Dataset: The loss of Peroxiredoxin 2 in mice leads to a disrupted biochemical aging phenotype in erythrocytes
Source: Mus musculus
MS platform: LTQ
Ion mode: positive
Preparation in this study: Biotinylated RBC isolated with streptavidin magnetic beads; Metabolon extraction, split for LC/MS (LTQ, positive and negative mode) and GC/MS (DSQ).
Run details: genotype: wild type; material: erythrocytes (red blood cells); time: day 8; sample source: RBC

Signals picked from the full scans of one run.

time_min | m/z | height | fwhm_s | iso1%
5.28 | 329.2 | 1.7e5 | 2 | -
5.28 | 752.8 | 1.1e5 | 2 | 51
5.28 | 756.9 | 9.9e4 | 2 | -
5.29 | 482.0 | 1.5e5 | 4 | 38
5.29 | 867.1 | 1.2e5 | 5 | 67
5.29 | 290.1 | 9.2e4 | 2 | -
5.30 | 279.0 | 7.9e5 | 2 | 19
5.30 | 423.1 | 6.4e5 | 4 | 34
5.30 | 439.8 | 2.6e5 | 4 | -
5.30 | 338.0 | 2.0e5 | 2 | -
5.30 | 301.2 | 1.7e5 | 2 | -
5.30 | 835.2 | 1.6e5 | 4 | 46
5.30 | 834.3 | 1.0e5 | 6 | -
5.30 | 419.0 | 1.2e6 | 4 | 27
5.30 | 435.4 | 4.6e5 | 3 | 22
5.30 | 863.1 | 3.7e5 | 4 | 65
5.30 | 857.6 | 2.2e5 | 4 | -
5.30 | 854.0 | 2.2e5 | 3 | -
5.30 | 862.2 | 2.1e5 | 1 | -
5.30 | 856.2 | 1.2e5 | 3 | -
5.30 | 438.7 | 1.1e5 | 2 | -
5.30 | 376.1 | 1.1e5 | 3 | -
5.31 | 274.1 | 4.4e5 | 2 | 18
5.31 | 859.0 | 4.3e5 | 3 | 62
5.31 | 257.1 | 2.4e5 | 2 | 19
5.31 | 853.3 | 2.3e5 | 3 | 78
5.31 | 857.1 | 2.3e5 | 3 | 82
5.31 | 399.3 | 2.2e5 | 2 | -
5.31 | 311.3 | 1.4e5 | 2 | -
5.31 | 728.8 | 1.2e5 | 2 | 41
5.31 | 386.2 | 1.1e5 | 3 | -
5.32 | 477.9 | 3.2e5 | 4 | 26
5.32 | 441.3 | 3.1e5 | 5 | 34
5.32 | 434.4 | 1.7e5 | 3 | -
5.32 | 852.8 | 1.5e5 | 4 | -
5.32 | 829.6 | 1.5e5 | 4 | -
5.34 | 381.3 | 1.1e5 | 4 | -
5.35 | 400.1 | 6.9e5 | 2 | -
5.35 | 405.3 | 1.9e5 | 2 | 33
5.36 | 290.0 | 2.5e5 | 2 | 29
5.36 | 396.1 | 1.0e6 | 3 | 24
5.36 | 401.3 | 3.2e5 | 4 | 27
5.36 | 826.5 | 1.6e5 | 2 | -
5.36 | 805.6 | 1.3e5 | 3 | -
5.36 | 804.7 | 1.1e5 | 5 | -
5.37 | 394.5 | 2.1e5 | 5 | -
5.37 | 380.1 | 1.5e5 | 2 | -
5.37 | 344.1 | 1.4e5 | 2 | -
5.37 | 302.1 | 1.3e5 | 2 | -
5.38 | 304.1 | 2.4e5 | 2 | -
5.38 | 525.4 | 1.7e5 | 2 | -
5.38 | 382.2 | 9.2e4 | 7 | -
5.38 | 288.1 | 9.1e4 | 2 | -
5.38 | 520.2 | 5.2e5 | 2 | 27
5.40 | 214.3 | 1.3e5 | 2 | -
5.41 | 811.3 | 3.5e5 | 7 | -
5.41 | 411.0 | 1.4e5 | 2 | -
5.41 | 805.6 | 1.1e5 | 2 | -
5.42 | 472.1 | 5.7e5 | 2 | 28
5.42 | 380.2 | 2.8e5 | 2 | -
5.42 | 477.4 | 2.0e5 | 2 | -
5.42 | 409.6 | 1.1e5 | 5 | -
5.43 | 526.2 | 7.1e5 | 2 | 28
5.43 | 548.3 | 1.3e5 | 2 | -
5.43 | 812.5 | 5.9e5 | 11 | -
5.43 | 470.1 | 2.9e5 | 2 | 26
5.43 | 544.4 | 1.0e5 | 2 | -
5.44 | 502.2 | 1.4e6 | 2 | 28
5.44 | 524.3 | 2.7e5 | 2 | -
5.44 | 450.1 | 1.2e5 | 2 | -
5.44 | 456.1 | 9.4e4 | 3 | 43
5.45 | 811.7 | 2.0e5 | 10 | -
5.45 | 426.1 | 3.1e5 | 3 | -
5.45 | 318.2 | 1.6e5 | 3 | -
5.45 | 478.1 | 1.3e5 | 2 | -
5.45 | 654.1 | 9.4e4 | 2 | -
5.46 | 813.5 | 3.1e5 | 9 | 43
5.46 | 678.4 | 9.1e4 | 2 | 59
5.47 | 414.1 | 8.5e5 | 2 | 25
5.47 | 458.2 | 5.1e5 | 2 | 40
5.47 | 382.1 | 2.4e5 | 2 | 28
5.47 | 463.4 | 2.2e5 | 2 | 32
5.47 | 634.5 | 1.5e5 | 3 | 58
5.47 | 590.4 | 1.3e5 | 2 | 56
5.47 | 530.2 | 1.0e5 | 2 | -
5.47 | 546.4 | 1.8e5 | 2 | 39
5.47 | 507.4 | 1.1e5 | 2 | -
5.48 | 307.0 | 1.4e6 | 1 | 17
5.48 | 365.9 | 4.1e5 | 2 | -
5.48 | 329.3 | 3.9e5 | 2 | 27
5.48 | 323.4 | 2.3e5 | 3 | -
5.48 | 828.6 | 2.1e5 | 1 | 65
5.48 | 370.3 | 9.3e4 | 2 | 31
5.49 | 470.2 | 8.8e5 | 1 | 25
5.49 | 475.4 | 1.2e5 | 1 | -
5.50 | 528.2 | 1.6e5 | 2 | -
5.50 | 826.4 | 1.0e5 | 2 | 52
5.50 | 500.2 | 9.9e4 | 2 | 33
5.51 | 428.1 | 9.6e5 | 2 | 29
5.51 | 496.3 | 2.5e5 | 2 | -
5.51 | 433.4 | 2.1e5 | 4 | -
5.51 | 420.2 | 1.9e5 | 2 | -
5.52 | 362.0 | 4.0e5 | 2 | 24
5.52 | 454.0 | 2.3e5 | 3 | 37
5.52 | 427.4 | 2.2e5 | 2 | -
5.52 | 425.4 | 1.6e5 | 2 | -
5.53 | 161.0 | 1.3e5 | 38 | -
5.53 | 345.1 | 1.2e5 | 3 | -
5.53 | 434.4 | 1.0e5 | 4 | -
5.54 | 636.2 | 2.0e5 | 6 | 38
5.54 | 332.1 | 1.4e5 | 2 | -
5.54 | 367.3 | 1.2e5 | 4 | -
5.54 | 522.4 | 9.0e4 | 2 | -
5.54 | 502.3 | 8.9e4 | 2 | -
5.55 | 834.6 | 1.2e6 | 2 | 62
5.55 | 768.5 | 6.2e5 | 2 | 51
5.55 | 530.2 | 4.9e5 | 2 | 32
5.55 | 480.1 | 3.3e5 | 2 | 30
5.55 | 833.9 | 2.6e5 | 2 | -
5.55 | 544.3 | 1.3e5 | 2 | 50
5.55 | 378.4 | 1.1e5 | 2 | -
5.55 | 552.3 | 1.0e5 | 2 | -
5.55 | 846.5 | 9.5e4 | 3 | 51
5.55 | 752.4 | 9.4e4 | 2 | -
5.55 | 466.2 | 8.9e4 | 3 | -
5.55 | 417.3 | 4.8e5 | 2 | 31
5.55 | 518.4 | 4.2e5 | 2 | 37
5.55 | 811.1 | 3.4e5 | 4 | -
5.55 | 469.4 | 2.6e5 | 3 | -
5.55 | 815.5 | 1.7e5 | 8 | 74
5.55 | 810.5 | 1.5e5 | 6 | -
5.55 | 431.4 | 1.5e5 | 4 | 40
5.55 | 679.9 | 1.4e5 | 3 | 69
5.55 | 827.1 | 1.4e5 | 3 | -
5.55 | 824.7 | 1.3e5 | 3 | -
5.55 | 844.5 | 1.1e5 | 2 | 58
5.55 | 823.6 | 1.1e5 | 3 | -
5.55 | 663.4 | 9.6e4 | 4 | -
5.55 | 243.3 | 8.9e4 | 2 | -
5.56 | 496.4 | 4.3e5 | 2 | 22
5.56 | 394.5 | 2.2e5 | 13 | -
5.56 | 411.3 | 1.9e5 | 8 | -
5.56 | 356.2 | 1.7e5 | 4 | 29
5.56 | 340.2 | 1.6e5 | 2 | -
5.56 | 746.5 | 1.2e5 | 7 | 54
5.56 | 464.2 | 4.8e5 | 3 | 39
5.56 | 336.3 | 1.2e5 | 1 | -
5.56 | 463.5 | 9.5e4 | 3 | -
5.57 | 454.1 | 2.0e5 | 4 | -
5.57 | 411.7 | 1.8e5 | 3 | -
5.57 | 826.1 | 1.7e5 | 2 | -
5.57 | 425.3 | 1.6e5 | 2 | -
5.58 | 442.1 | 3.1e6 | 2 | 25
5.58 | 447.3 | 6.2e5 | 2 | 34
5.58 | 484.0 | 1.6e5 | 2 | 36
5.58 | 328.2 | 1.1e5 | 4 | -
5.58 | 346.1 | 1.8e5 | 3 | 30
5.58 | 270.3 | 1.4e5 | 2 | -
5.59 | 694.4 | 9.4e4 | 3 | 70
5.60 | 650.4 | 9.1e4 | 2 | 35
5.61 | 806.5 | 2.8e5 | 5 | 54
5.61 | 828.5 | 1.1e5 | 7 | 54
5.62 | 725.5 | 2.3e5 | 4 | 57
5.62 | 703.4 | 5.0e5 | 4 | 47
5.63 | 897.7 | 2.7e5 | 3 | -
5.63 | 723.5 | 1.3e5 | 2 | 36
5.64 | 456.2 | 1.5e7 | 2 | 26
5.64 | 461.4 | 2.7e6 | 2 | 26
5.64 | 898.4 | 9.2e5 | 2 | 29
5.64 | 439.2 | 8.9e5 | 2 | 26
5.64 | 498.0 | 4.3e5 | 2 | 31
5.64 | 497.3 | 1.2e5 | 2 | -
5.64 | 453.4 | 1.1e5 | 2 | -
5.64 | 892.4 | 1.3e5 | 4 | -
5.65 | 752.5 | 1.6e5 | 3 | 35
5.66 | 811.0 | 2.7e5 | 3 | 51
5.66 | 826.8 | 1.5e5 | 3 | 34
5.66 | 754.9 | 1.3e5 | 2 | -
5.67 | 330.1 | 2.8e5 | 2 | 28
5.68 | 419.1 | 2.3e5 | 14 | -
5.70 | 792.5 | 1.5e5 | 4 | -
5.71 | 470.2 | 2.1e6 | 2 | 29
5.71 | 475.4 | 5.0e5 | 2 | 34
5.71 | 453.3 | 9.7e4 | 5 | -
5.72 | 818.5 | 7.8e5 | 4 | 50
5.72 | 796.5 | 2.2e5 | 6 | 67
5.72 | 794.6 | 1.2e5 | 4 | 61
5.72 | 754.5 | 2.8e5 | 4 | 37
5.72 | 837.6 | 2.7e5 | 4 | 66
5.72 | 411.6 | 1.5e5 | 6 | -
5.72 | 811.4 | 1.5e5 | 7 | -
5.72 | 406.4 | 1.1e5 | 3 | -
5.72 | 793.5 | 1.0e5 | 4 | -
5.73 | 826.5 | 1.7e5 | 2 | 57
5.73 | 812.3 | 1.7e5 | 3 | -
5.73 | 834.7 | 1.5e5 | 5 | -
5.73 | 824.6 | 1.2e5 | 2 | 73
5.73 | 426.1 | 1.0e5 | 2 | -
5.73 | 427.3 | 9.3e4 | 2 | -
5.74 | 546.4 | 3.3e5 | 2 | 50
